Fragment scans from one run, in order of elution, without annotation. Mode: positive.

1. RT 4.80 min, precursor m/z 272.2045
# Mass, Relative
270.184, 100.0
184.073, 84.6
159.068, 64.1
185.080, 48.7
172.081, 32.9
175.063, 27.1
188.070, 26.7
189.076, 23.3
198.092, 19.6
147.058, 15.8
133.055, 14.6
160.072, 14.6
168.087, 13.3
171.061, 12.5
173.075, 10.8
200.074, 10.4
212.151, 10.4
186.062, 10.0
158.078, 9.6
263.009, 7.9
130.062, 7.5

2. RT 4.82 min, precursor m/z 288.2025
# Mass, Relative
175.064, 100.0
186.055, 57.3
286.183, 49.6
188.072, 35.1
176.067, 19.7
147.068, 19.3
146.060, 9.6
189.078, 7.7
159.069, 6.1
202.089, 5.9
187.057, 5.8
174.057, 5.1
172.077, 3.5
200.074, 3.5
214.089, 2.5
162.058, 2.2

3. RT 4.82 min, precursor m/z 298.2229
# Mass, Relative
172.075, 100.0
159.068, 96.8
296.200, 22.0
173.082, 20.9
160.077, 17.3
184.075, 12.1
186.088, 8.9
185.078, 7.7
175.064, 6.9
158.061, 6.9
146.062, 6.6
200.105, 5.6
174.078, 5.4
210.094, 4.8
183.070, 4.4
198.091, 3.7
228.141, 3.6
145.052, 3.4
199.098, 3.0
226.128, 2.9
177.039, 2.8
215.127, 2.7

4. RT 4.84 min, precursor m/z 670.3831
# Mass, Relative
381.257, 100.0
527.317, 59.9
315.106, 51.9
503.252, 29.8
85.026, 25.3
153.133, 23.9
203.020, 20.4
211.127, 20.4
333.121, 18.7
221.034, 17.0
245.101, 17.0
99.005, 14.9
409.184, 13.8
171.138, 13.5
345.185, 13.5
130.058, 13.1
158.046, 13.1
112.994, 12.8
172.129, 11.8
263.066, 11.4
167.000, 11.1
339.113, 11.1

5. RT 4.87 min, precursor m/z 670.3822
# Mass, Relative
315.103, 100.0
381.264, 77.7
527.318, 53.1
503.249, 27.7
85.032, 17.6
245.034, 17.6
170.994, 14.5
171.140, 13.0
329.124, 10.7
409.157, 9.9
189.150, 9.7
153.052, 9.3
537.218, 9.3
185.012, 9.1
159.001, 8.9
153.131, 8.5
187.048, 8.3
227.026, 8.3
263.046, 7.8
528.304, 7.8
72.052, 7.4
333.109, 7.4

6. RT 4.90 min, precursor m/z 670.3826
# Mass, Relative
315.105, 100.0
381.260, 91.0
503.248, 35.4
211.131, 25.3
538.225, 18.1
537.215, 17.0
221.034, 16.7
357.212, 14.9
636.785, 14.9
157.046, 14.6
359.046, 13.9
449.892, 13.2
129.063, 12.8
203.087, 12.2
296.930, 12.2
169.049, 11.5
171.138, 11.5
527.316, 11.5
147.065, 11.1
212.123, 11.1
333.158, 11.1
504.236, 11.1

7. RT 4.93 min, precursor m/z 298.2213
# Mass, Relative
298.218, 100.0
159.069, 39.2
172.077, 32.3
184.074, 24.2
185.082, 17.4
296.201, 10.4
160.073, 10.2
186.087, 6.4
211.094, 5.0
212.099, 4.0
210.089, 3.5
168.086, 3.0
173.084, 2.8
224.106, 2.8
198.088, 2.3
194.096, 2.2
228.150, 2.1
158.060, 1.8
169.085, 1.8
202.143, 1.8
161.081, 1.7
188.076, 1.7

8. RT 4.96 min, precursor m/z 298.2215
# Mass, Relative
184.076, 100.0
159.069, 79.2
172.078, 76.4
185.080, 31.7
296.199, 17.8
160.067, 16.2
145.047, 14.4
173.081, 13.9
186.088, 13.7
168.079, 11.8
210.089, 11.3
198.090, 10.4
183.073, 8.3
175.060, 8.1
212.105, 6.5
211.097, 6.3
199.088, 6.2
130.072, 5.6
271.921, 5.5
146.055, 5.3
178.049, 4.8
214.096, 4.6

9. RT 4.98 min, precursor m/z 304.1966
# Mass, Relative
175.062, 100.0
302.213, 79.8
202.092, 22.9
301.235, 22.9
159.069, 19.5
172.074, 18.9
160.069, 15.6
147.058, 14.2
190.054, 10.9
212.225, 10.3
235.135, 9.6
162.054, 9.3
209.098, 9.3
219.030, 9.3
227.093, 9.3
230.109, 9.3
176.069, 8.9
188.070, 8.9
199.065, 8.9
286.165, 8.9
184.079, 8.6
259.137, 8.6

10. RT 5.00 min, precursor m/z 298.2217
# Mass, Relative
159.067, 100.0
184.075, 67.8
185.083, 33.6
172.075, 33.2
186.089, 24.6
160.072, 15.2
198.091, 13.9
296.199, 13.7
183.067, 13.1
145.054, 9.5
210.089, 9.4
211.106, 7.2
158.054, 6.4
212.104, 6.0
174.091, 4.4
173.084, 4.3
280.202, 4.1
182.103, 4.0
161.065, 3.7
146.054, 3.4
255.058, 3.3
154.065, 3.2

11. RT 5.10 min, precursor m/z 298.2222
# Mass, Relative
184.076, 100.0
159.068, 71.4
185.083, 58.6
172.076, 48.8
186.089, 21.1
168.081, 11.0
160.071, 10.8
198.092, 10.6
173.084, 9.8
158.063, 7.7
145.047, 4.2
199.098, 3.6
187.094, 3.0
212.103, 2.9
169.082, 2.9
228.128, 2.8
156.079, 2.7
296.326, 2.1
175.068, 2.1
214.129, 2.0

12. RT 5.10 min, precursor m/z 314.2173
# Mass, Relative
159.068, 100.0
175.065, 94.8
312.227, 62.6
188.070, 48.0
198.091, 46.8
172.079, 43.1
174.057, 35.2
146.060, 24.7
184.075, 24.5
176.065, 19.0
189.076, 16.9
202.087, 16.9
183.067, 16.8
162.054, 16.0
200.068, 12.5
160.075, 12.1
245.106, 12.1
158.062, 10.3
173.080, 10.1
296.205, 9.9
185.083, 9.4
147.072, 9.0

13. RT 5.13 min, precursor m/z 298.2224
# Mass, Relative
184.076, 100.0
159.069, 72.4
185.083, 59.0
172.076, 51.8
186.091, 20.9
160.073, 13.3
198.091, 12.1
168.080, 6.7
173.082, 4.0
212.102, 3.7
158.059, 3.0
199.095, 2.8
187.089, 2.7
290.007, 2.1

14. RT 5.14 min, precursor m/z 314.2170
# Mass, Relative
175.063, 100.0
159.068, 95.0
188.070, 94.7
312.221, 51.4
184.075, 44.0
185.081, 41.8
146.064, 37.9
202.087, 29.0
176.065, 28.5
172.073, 24.8
174.055, 24.6
198.088, 22.4
186.060, 22.2
160.074, 20.5
173.087, 17.4
199.071, 15.9
158.064, 13.1
162.054, 12.2
263.116, 12.2
227.090, 11.5
147.068, 11.1
189.067, 10.0

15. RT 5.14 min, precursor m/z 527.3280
# Mass, Relative
357.186, 100.0
381.259, 74.1
211.128, 49.7
358.195, 18.1
212.140, 17.1
169.045, 11.4
187.050, 10.2
287.116, 10.2
253.139, 9.8
383.275, 9.6
433.310, 8.8
159.065, 8.6
513.278, 8.1
305.120, 7.9
353.236, 7.9
193.120, 7.5
382.268, 7.3
135.121, 6.9
409.163, 6.1
317.222, 5.7
465.285, 5.5
299.108, 5.3

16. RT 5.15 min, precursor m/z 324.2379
# Mass, Relative
198.093, 100.0
173.083, 72.6
172.067, 63.0
159.067, 51.8
146.028, 40.0
184.078, 33.3
199.097, 32.6
115.022, 26.7
190.031, 26.7
171.068, 24.4
225.118, 24.4
158.062, 23.7
186.097, 23.7
114.039, 23.0
185.080, 22.2
128.051, 21.5
210.095, 21.5
162.996, 19.3
191.035, 17.8
224.115, 17.0
214.124, 16.3
100.028, 15.6

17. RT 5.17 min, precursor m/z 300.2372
# Mass, Relative
298.217, 100.0
159.068, 52.3
184.076, 43.7
185.082, 39.8
172.076, 36.6
160.073, 9.5
186.087, 9.2
173.081, 7.7
168.083, 5.4
198.092, 3.5
158.060, 3.0
214.123, 2.3

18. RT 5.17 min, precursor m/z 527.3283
# Mass, Relative
381.261, 100.0
211.130, 96.1
357.185, 57.5
382.261, 34.2
358.186, 16.0
349.163, 12.4
212.129, 9.9
245.110, 9.4
423.259, 8.3
313.088, 8.2
209.089, 6.0
193.121, 5.7
214.012, 5.7
185.083, 5.3
187.057, 5.3
287.116, 5.3
214.861, 5.1
263.040, 5.1
270.181, 5.1
317.124, 5.1
230.127, 4.8
327.118, 4.8

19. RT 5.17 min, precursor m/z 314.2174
# Mass, Relative
159.067, 100.0
175.063, 90.1
184.072, 58.5
186.063, 53.6
172.077, 50.8
162.060, 45.5
312.202, 37.4
174.054, 36.5
188.070, 34.3
198.092, 31.2
146.059, 24.2
189.075, 21.1
227.093, 19.3
202.086, 18.5
212.105, 18.5
185.079, 17.2
245.107, 17.2
176.071, 13.9
298.213, 13.2
171.064, 11.9
147.068, 11.6
240.150, 11.2

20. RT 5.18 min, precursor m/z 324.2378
# Mass, Relative
184.077, 100.0
172.072, 80.7
199.099, 75.3
198.091, 63.3
159.072, 53.3
120.043, 40.0
196.072, 37.3
173.081, 32.0
160.072, 28.7
212.105, 26.7
183.063, 24.0
214.114, 22.7
200.093, 22.0
191.027, 21.3
167.049, 20.7
269.112, 20.0
282.223, 18.7
170.070, 18.0
70.996, 17.3
145.055, 17.3
168.080, 17.3
185.080, 17.3

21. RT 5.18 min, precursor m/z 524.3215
# Mass, Relative
357.192, 100.0
381.262, 96.8
211.130, 80.4
263.043, 29.2
245.099, 19.9
85.026, 17.2
171.138, 13.5
169.052, 12.5
193.129, 11.1
299.131, 10.6
335.137, 10.1
170.993, 9.3
159.069, 9.0
313.092, 8.8
177.005, 8.5
97.992, 8.0
229.143, 8.0
72.052, 7.7
200.994, 7.7
204.096, 7.7
173.016, 7.2
203.101, 7.2

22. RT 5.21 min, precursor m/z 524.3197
# Mass, Relative
381.263, 100.0
211.129, 73.6
357.187, 69.0
187.057, 25.8
153.132, 24.9
171.141, 19.1
245.102, 18.7
245.023, 12.5
382.260, 11.4
85.026, 11.2
313.119, 11.2
263.115, 10.8
305.125, 10.8
173.009, 9.4
135.116, 8.1
289.129, 8.1
219.020, 7.9
349.146, 7.3
263.030, 6.9
358.188, 6.7
120.101, 6.5
221.044, 6.4

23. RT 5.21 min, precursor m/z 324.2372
# Mass, Relative
172.078, 100.0
198.093, 40.3
159.068, 28.3
184.077, 26.1
190.038, 11.7
173.076, 10.1
224.111, 9.6
185.086, 9.4
160.082, 8.9
180.052, 8.4
79.053, 7.9
100.025, 7.9
128.052, 7.4
196.064, 7.2
199.105, 6.7
159.983, 6.0
202.044, 6.0
170.103, 5.8
200.091, 5.0
245.101, 5.0
269.175, 5.0
158.062, 4.8

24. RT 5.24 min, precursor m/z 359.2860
# Mass, Relative
153.128, 100.0
135.119, 64.6
69.070, 25.7
109.100, 23.1
81.070, 20.5
116.036, 13.3
111.084, 11.8
171.137, 11.2
107.087, 10.9
73.029, 10.7
79.053, 9.8
95.093, 9.8
97.063, 9.2
125.133, 9.2
169.066, 8.4
83.087, 7.8
96.084, 7.5
99.081, 7.5
305.236, 7.5
73.067, 6.9
93.076, 6.6
260.174, 6.6

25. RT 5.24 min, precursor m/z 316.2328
# Mass, Relative
159.068, 100.0
314.212, 66.7
160.070, 35.3
162.056, 34.7
172.079, 33.8
186.087, 33.3
175.064, 33.0
188.073, 20.9
173.077, 12.7
298.225, 12.6
245.106, 11.1
158.057, 9.8
147.066, 9.4
176.065, 8.9
144.044, 8.6
146.063, 7.5
202.086, 7.5
198.095, 7.4
228.102, 6.5
227.084, 6.3
189.075, 5.4
184.078, 5.2

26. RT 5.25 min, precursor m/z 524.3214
# Mass, Relative
357.189, 100.0
381.258, 87.9
211.129, 48.7
153.129, 11.1
221.106, 11.1
211.057, 9.4
245.031, 9.4
85.031, 9.2
305.136, 9.2
187.064, 9.0
331.141, 8.8
382.258, 8.8
221.025, 7.8
134.988, 7.0
159.001, 7.0
185.014, 6.6
176.073, 6.4
409.174, 6.4
177.015, 6.2
281.132, 6.0
524.324, 5.8
358.194, 5.7

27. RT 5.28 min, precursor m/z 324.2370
# Mass, Relative
172.075, 100.0
198.089, 62.2
159.066, 41.9
173.081, 34.8
184.075, 34.8
160.074, 24.2
199.098, 19.5
185.080, 16.8
146.030, 14.9
190.027, 10.6
284.202, 8.5
186.090, 7.9
168.082, 6.3
95.087, 5.9
144.051, 5.7
322.214, 5.7
111.071, 5.5
285.779, 5.4
154.057, 5.1
206.031, 5.1
130.064, 4.9
197.081, 4.6

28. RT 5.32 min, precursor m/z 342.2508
# Mass, Relative
172.074, 100.0
159.070, 67.7
196.079, 48.8
340.229, 48.2
162.054, 47.0
174.083, 43.3
324.231, 43.3
184.079, 40.8
186.084, 37.2
176.073, 32.9
252.152, 32.3
175.060, 29.3
212.107, 29.3
216.106, 23.2
153.125, 20.7
270.169, 20.1
258.142, 19.5
188.074, 18.9
173.100, 18.3
239.130, 17.7
146.028, 17.1
158.054, 17.1

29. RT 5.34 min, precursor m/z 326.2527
# Mass, Relative
324.232, 100.0
172.074, 75.5
159.068, 48.9
184.075, 40.7
198.091, 35.2
173.082, 28.7
160.075, 19.0
190.032, 15.1
186.092, 14.3
185.085, 13.4
199.097, 11.3
200.099, 7.8
225.118, 7.0
168.079, 5.1
224.111, 4.7
174.088, 4.3
187.039, 4.3
212.109, 4.3
297.183, 4.3
254.157, 4.0
95.087, 3.9
187.097, 3.9

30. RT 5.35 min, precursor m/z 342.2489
# Mass, Relative
159.070, 100.0
340.226, 95.2
224.106, 69.3
184.074, 64.5
172.075, 51.9
324.238, 51.9
160.078, 51.2
176.071, 46.5
198.087, 44.1
175.064, 41.7
186.085, 40.9
226.114, 38.6
244.133, 38.6
143.097, 35.4
185.066, 32.3
199.083, 30.7
216.096, 30.7
188.066, 29.9
173.081, 25.2
162.072, 24.4
258.142, 24.4
324.369, 23.6

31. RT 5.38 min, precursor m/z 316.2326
# Mass, Relative
314.216, 100.0
175.064, 57.9
159.071, 46.5
158.060, 27.1
176.068, 26.1
188.074, 16.7
162.055, 16.4
185.083, 14.7
189.064, 13.0
147.073, 12.0
207.022, 11.7
146.062, 10.7
160.069, 10.7
203.097, 10.4
133.050, 10.0
186.055, 10.0
172.070, 9.7
245.105, 9.7
124.990, 9.4
201.066, 9.0
286.166, 9.0
174.049, 8.7

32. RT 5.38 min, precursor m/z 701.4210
# Mass, Relative
409.287, 100.0
315.100, 87.6
357.198, 47.1
410.292, 34.8
169.048, 32.6
333.111, 32.6
555.347, 31.3
504.243, 20.3
267.128, 15.4
505.246, 15.4
297.721, 15.0
531.268, 15.0
240.156, 14.5
503.260, 13.7
411.284, 13.2
427.188, 13.2
306.138, 12.3
226.948, 11.9
245.020, 11.9
263.050, 11.9
556.346, 11.9
178.015, 11.0

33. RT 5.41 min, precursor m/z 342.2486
# Mass, Relative
159.066, 100.0
324.231, 90.1
172.075, 59.3
175.058, 41.2
162.053, 38.0
340.223, 29.9
196.081, 26.2
200.105, 24.4
214.090, 24.4
160.077, 23.5
186.090, 22.2
198.085, 19.5
189.080, 18.6
158.054, 18.1
81.037, 17.2
325.230, 17.2
211.103, 16.7
203.086, 16.3
230.109, 16.3
202.079, 15.4
244.133, 14.9
322.203, 14.9

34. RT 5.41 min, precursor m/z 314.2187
# Mass, Relative
188.069, 100.0
175.062, 81.5
174.054, 36.1
146.068, 21.6
186.052, 19.4
184.082, 17.2
312.208, 17.2
202.094, 16.3
159.065, 14.1
189.076, 14.1
177.081, 13.7
119.055, 13.2
154.065, 13.2
199.078, 12.8
263.102, 12.8
72.084, 12.3
176.073, 11.9
185.086, 11.9
214.082, 11.5
226.094, 11.5
241.154, 11.5
200.082, 10.6

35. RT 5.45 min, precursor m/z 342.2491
# Mass, Relative
172.074, 100.0
159.068, 46.5
185.092, 42.0
188.074, 29.9
175.062, 24.2
102.091, 23.6
93.065, 21.7
243.118, 21.7
183.845, 19.7
189.084, 19.7
165.069, 19.1
160.075, 18.5
162.061, 18.5
184.078, 18.5
244.123, 18.5
230.118, 17.8
201.092, 17.2
173.087, 16.6
324.227, 16.6
177.072, 15.9
325.244, 15.9
340.263, 15.9

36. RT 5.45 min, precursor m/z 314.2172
# Mass, Relative
314.214, 100.0
159.070, 32.1
175.065, 22.5
146.061, 20.1
188.070, 16.3
176.066, 15.8
312.201, 14.9
86.089, 10.6
185.083, 10.6
186.061, 8.9
189.077, 8.4
228.111, 7.9
147.073, 7.7
200.071, 7.7
232.124, 7.7
158.062, 7.4
214.086, 7.4
172.076, 6.7
209.094, 6.7
104.045, 6.5
221.100, 6.5
230.113, 6.5

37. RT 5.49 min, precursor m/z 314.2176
# Mass, Relative
314.213, 100.0
188.071, 40.5
175.062, 32.2
146.064, 29.9
312.206, 21.7
186.054, 16.5
174.053, 11.9
241.867, 11.3
173.083, 9.0
251.791, 8.5
216.096, 8.0
272.184, 8.0
187.057, 7.7
202.093, 7.5
198.100, 7.2
159.064, 7.0
245.100, 6.7
289.204, 6.7
132.049, 6.4
184.078, 6.4
226.093, 6.4
189.079, 6.2

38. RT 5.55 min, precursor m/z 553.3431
# Mass, Relative
553.340, 100.0
357.186, 60.9
211.129, 56.7
407.280, 55.6
408.280, 28.9
409.284, 15.5
358.174, 14.3
385.234, 11.5
313.116, 11.0
169.040, 10.7
239.172, 9.8
237.112, 9.0
165.095, 7.9
383.210, 7.9
198.104, 7.6
278.116, 7.6
268.183, 7.3
439.236, 7.3
551.199, 7.3
187.053, 6.2
191.151, 6.2
285.079, 5.9

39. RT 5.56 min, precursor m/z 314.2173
# Mass, Relative
175.061, 100.0
146.059, 67.0
188.069, 44.2
312.200, 37.9
172.079, 27.2
118.070, 17.5
159.066, 16.5
185.077, 16.5
174.055, 15.5
189.068, 14.6
201.084, 13.1
170.103, 12.6
242.126, 12.6
230.109, 12.1
168.081, 11.7
200.065, 11.2
176.069, 10.7
187.040, 9.7
287.171, 9.7
186.063, 9.2

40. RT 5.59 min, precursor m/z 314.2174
# Mass, Relative
314.213, 100.0
175.064, 31.2
188.071, 30.3
296.337, 22.2
200.071, 16.3
147.066, 15.7
187.057, 15.2
176.069, 12.8
186.065, 9.9
216.097, 9.9
119.076, 8.5
177.056, 8.5
170.095, 7.9
198.086, 7.9
202.089, 7.6
161.049, 7.3
146.116, 6.1
312.191, 6.1
146.063, 5.8
174.088, 5.8
130.065, 5.5
227.117, 3.8

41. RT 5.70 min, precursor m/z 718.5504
# Mass, Relative
577.521, 100.0
578.521, 43.0
575.521, 28.1
340.287, 21.9
95.087, 20.7
132.101, 12.2
165.168, 12.2
562.327, 12.2
69.065, 11.9
576.503, 11.9
149.129, 11.5
112.088, 11.1
221.082, 10.0
427.295, 10.0
222.230, 9.6
265.251, 8.9
266.255, 8.9
181.159, 8.5
379.313, 8.5
237.231, 7.8
444.286, 7.8
179.183, 7.4

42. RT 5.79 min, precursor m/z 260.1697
# Mass, Relative
175.064, 100.0
147.067, 39.4
186.087, 27.9
176.073, 15.6
146.061, 14.1
189.073, 13.0
121.053, 10.4
172.080, 8.9
258.155, 8.2
188.079, 7.8

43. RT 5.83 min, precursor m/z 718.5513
# Mass, Relative
577.518, 100.0
578.517, 25.4
579.535, 12.2
339.301, 11.4
575.505, 10.6
393.282, 9.5
153.125, 9.3
239.239, 8.2
265.251, 7.7
237.222, 7.1
517.795, 7.1
247.237, 6.9
105.069, 6.6
503.478, 5.8
576.478, 5.6
684.469, 5.6
69.070, 5.3
97.105, 5.3
113.102, 5.3
480.310, 5.3

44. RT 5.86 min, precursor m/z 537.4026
# Mass, Relative
154.129, 100.0
153.126, 63.8
383.223, 52.2
182.165, 46.4
369.208, 43.5
181.165, 42.0
519.321, 42.0
199.181, 40.6
366.843, 39.1
160.072, 36.2
257.192, 34.8
164.154, 30.4
256.160, 29.0
346.810, 29.0
171.153, 27.5

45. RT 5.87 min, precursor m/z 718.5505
# Mass, Relative
577.517, 100.0
578.522, 58.1
265.257, 14.0
487.786, 12.7
339.294, 12.4
575.504, 12.4
266.255, 11.8
136.131, 11.2
434.135, 11.2
237.213, 10.9
239.236, 10.6
340.285, 10.6
370.162, 10.2
395.257, 9.6
205.082, 9.0
656.284, 8.7
99.119, 8.4
267.276, 8.4
282.282, 8.4
280.161, 8.1
135.122, 7.8
470.320, 7.8

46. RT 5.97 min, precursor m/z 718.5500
# Mass, Relative
577.518, 100.0
578.520, 48.3
265.250, 25.2
576.512, 15.9
579.506, 15.7
149.136, 15.2
575.503, 11.5
282.271, 10.5
96.090, 8.8
198.148, 8.8
221.223, 8.3
85.101, 8.1
308.294, 8.1
313.267, 8.1
339.182, 7.8
156.073, 7.4
81.071, 7.1
436.500, 7.1
385.182, 6.4
309.269, 6.1
137.129, 5.9
212.243, 5.9

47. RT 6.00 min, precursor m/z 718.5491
# Mass, Relative
577.521, 100.0
578.526, 62.1
575.506, 20.4
311.261, 10.1
539.355, 8.3
148.119, 8.1
308.283, 7.4
125.090, 7.2
149.129, 7.2
240.255, 6.7
165.168, 6.1
121.102, 5.8
95.087, 5.6
99.087, 5.6
265.250, 5.6
309.293, 5.6
579.526, 5.6
716.538, 5.4
282.267, 5.2
283.285, 4.9
429.657, 4.9
576.492, 4.9

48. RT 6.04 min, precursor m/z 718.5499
# Mass, Relative
577.520, 100.0
578.517, 73.9
575.505, 17.5
313.276, 15.7
265.248, 14.8
85.103, 14.2
239.235, 14.2
149.139, 13.1
308.292, 13.1
339.291, 12.8
282.263, 12.2
576.509, 11.3
314.278, 10.7
121.102, 10.1
247.251, 9.5
123.117, 8.6
418.265, 8.3
83.087, 8.0
166.153, 8.0
283.285, 7.7
173.025, 7.1
275.137, 7.1

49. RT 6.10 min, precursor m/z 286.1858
# Mass, Relative
186.056, 100.0
175.064, 43.4
188.072, 35.7
147.064, 28.6
159.066, 28.6
187.057, 16.0
176.071, 13.4
201.082, 13.1
146.060, 12.4
230.119, 12.1
202.098, 10.9
198.091, 9.2
169.074, 8.5
115.056, 8.3
104.052, 7.3
170.103, 7.3
83.092, 6.8
189.081, 6.8
200.083, 6.8
174.055, 6.3
199.065, 6.3
214.083, 6.3

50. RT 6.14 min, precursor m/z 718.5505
# Mass, Relative
577.515, 100.0
578.517, 40.4
239.233, 13.5
575.493, 11.9
121.102, 10.9
149.129, 10.7
282.280, 10.7
579.530, 10.5
313.273, 10.4
283.274, 9.6
465.658, 7.4
109.099, 7.0
576.508, 7.0
97.105, 6.6
163.143, 5.9
315.285, 5.9
123.138, 5.7
308.295, 5.7
578.019, 5.7
339.292, 5.3
480.290, 5.3
580.535, 5.3

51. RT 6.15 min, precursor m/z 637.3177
# Mass, Relative
581.243, 100.0
393.089, 35.3
337.020, 34.2
525.187, 26.2
163.013, 12.0
544.514, 12.0
147.112, 10.9
246.080, 10.2
343.009, 9.5
313.127, 8.7
469.116, 8.4
394.091, 8.0
470.125, 7.3
634.504, 7.3
338.023, 6.9
582.258, 6.5
583.291, 5.1

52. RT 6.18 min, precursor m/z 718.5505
# Mass, Relative
577.522, 100.0
578.520, 55.2
339.289, 16.9
282.275, 16.7
575.502, 13.4
239.234, 12.2
265.252, 11.4
247.251, 11.0
97.105, 9.6
579.533, 9.0
150.010, 7.9
237.226, 7.9
123.117, 7.5
121.102, 6.5
313.274, 6.3
553.986, 6.1
124.016, 5.9
137.129, 5.7
248.254, 5.7
98.062, 5.1
230.168, 5.1
95.087, 4.9

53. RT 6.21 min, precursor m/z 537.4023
# Mass, Relative
369.214, 100.0
340.326, 48.0
521.660, 40.0
235.096, 38.0

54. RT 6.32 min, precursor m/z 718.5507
# Mass, Relative
577.520, 100.0
575.497, 28.1
578.521, 27.6
579.526, 22.8
265.253, 13.8
282.285, 11.4
576.504, 11.1
97.105, 10.7
151.144, 8.5
247.244, 8.5
239.239, 7.9
339.287, 7.3
107.091, 6.9
462.102, 6.6
205.191, 6.4
137.129, 6.2
177.115, 6.2
238.224, 5.4
393.257, 5.0
109.099, 4.3
237.222, 4.3
580.505, 4.1

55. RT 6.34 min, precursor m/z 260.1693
# Mass, Relative
260.166, 100.0
175.061, 49.7
188.071, 30.5
176.068, 18.6
159.073, 15.0
146.060, 14.2
162.054, 10.4
147.066, 9.4
186.061, 9.2
172.075, 8.8
174.058, 8.2
116.056, 6.0
200.103, 6.0
158.054, 5.4
173.075, 5.4
187.057, 3.8

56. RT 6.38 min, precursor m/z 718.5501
# Mass, Relative
577.518, 100.0
578.522, 21.4
313.270, 14.7
575.502, 13.1
282.282, 12.5
239.232, 12.3
308.287, 11.7
576.504, 10.5
579.513, 9.4
237.221, 9.3
265.253, 9.3
97.105, 8.8
339.283, 8.2
221.225, 7.0
139.114, 5.9
123.109, 5.5
266.298, 5.5
283.273, 5.3
580.534, 5.3
83.090, 5.0
114.135, 4.9
93.071, 4.7

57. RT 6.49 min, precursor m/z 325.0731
# Mass, Relative
190.032, 100.0
172.044, 36.7
146.028, 28.6
120.044, 25.0
180.057, 15.3
181.047, 15.3
284.294, 14.3
199.110, 12.3
215.123, 12.0
174.041, 11.7
115.043, 11.0
191.028, 10.4
162.046, 9.7
220.059, 8.4
99.030, 7.5
173.050, 7.5
285.284, 6.8
325.070, 6.5
177.158, 6.2
178.952, 6.2
192.035, 6.2
228.102, 6.2

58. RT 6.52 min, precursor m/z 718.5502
# Mass, Relative
577.521, 100.0
578.520, 25.7
282.277, 14.5
313.278, 13.0
579.534, 10.8
339.292, 8.7
575.506, 7.6
239.239, 7.0
95.085, 5.9
238.225, 5.7
308.291, 5.1
155.008, 4.4
155.143, 4.4
121.099, 4.1
332.154, 4.1
311.258, 4.0
576.507, 4.0
144.098, 3.9
97.099, 3.8
82.953, 3.6
219.214, 3.5
309.304, 3.5

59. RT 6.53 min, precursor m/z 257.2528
# Mass, Relative
175.063, 100.0
186.046, 32.8
132.086, 13.8
188.070, 13.8
198.140, 13.8
183.069, 13.2
172.071, 12.1
147.074, 10.9

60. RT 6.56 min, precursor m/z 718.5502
# Mass, Relative
577.518, 100.0
578.520, 30.7
575.505, 12.2
240.232, 11.3
579.531, 10.4
576.510, 9.5
265.253, 7.8
282.287, 7.4
308.297, 6.9
605.445, 6.7
698.075, 6.7
114.101, 5.6
312.258, 5.6
357.140, 5.6
142.023, 5.3
537.383, 5.3
83.086, 4.9
111.145, 4.9
313.272, 4.9
97.105, 4.8
339.298, 4.6
503.477, 4.4

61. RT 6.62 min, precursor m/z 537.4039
# Mass, Relative
369.212, 100.0
260.164, 58.7
317.859, 56.5
255.140, 52.2
381.140, 52.2
370.182, 43.5
534.341, 39.1

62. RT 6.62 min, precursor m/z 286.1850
# Mass, Relative
286.182, 100.0
175.065, 60.5
186.054, 27.3
172.080, 16.5
147.067, 13.9
146.055, 12.2
159.068, 11.1
188.070, 9.4
201.084, 6.6
162.054, 6.4
211.066, 5.9
187.061, 5.5
202.084, 5.5
192.068, 5.3
160.080, 5.1
128.052, 5.0
189.076, 4.5
215.095, 4.5
176.065, 4.2
284.175, 3.9
185.083, 3.6
142.975, 3.4

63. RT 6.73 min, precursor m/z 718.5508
# Mass, Relative
577.520, 100.0
578.519, 56.1
239.236, 30.6
282.275, 27.1
308.289, 23.2
575.500, 15.5
579.522, 13.9
339.295, 12.4
576.506, 10.6
95.089, 10.3
155.011, 10.3
313.291, 8.1
393.243, 6.8
283.284, 6.5
122.107, 5.9
151.159, 5.9
97.099, 5.8
309.297, 5.8
83.092, 5.2
135.121, 5.2
109.112, 5.0
552.485, 5.0

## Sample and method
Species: Pseudomonas aeruginosa
Mass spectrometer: microTOF LC
Extract: ethyl acetate/methanol
Genotype: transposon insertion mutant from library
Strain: PA14
Data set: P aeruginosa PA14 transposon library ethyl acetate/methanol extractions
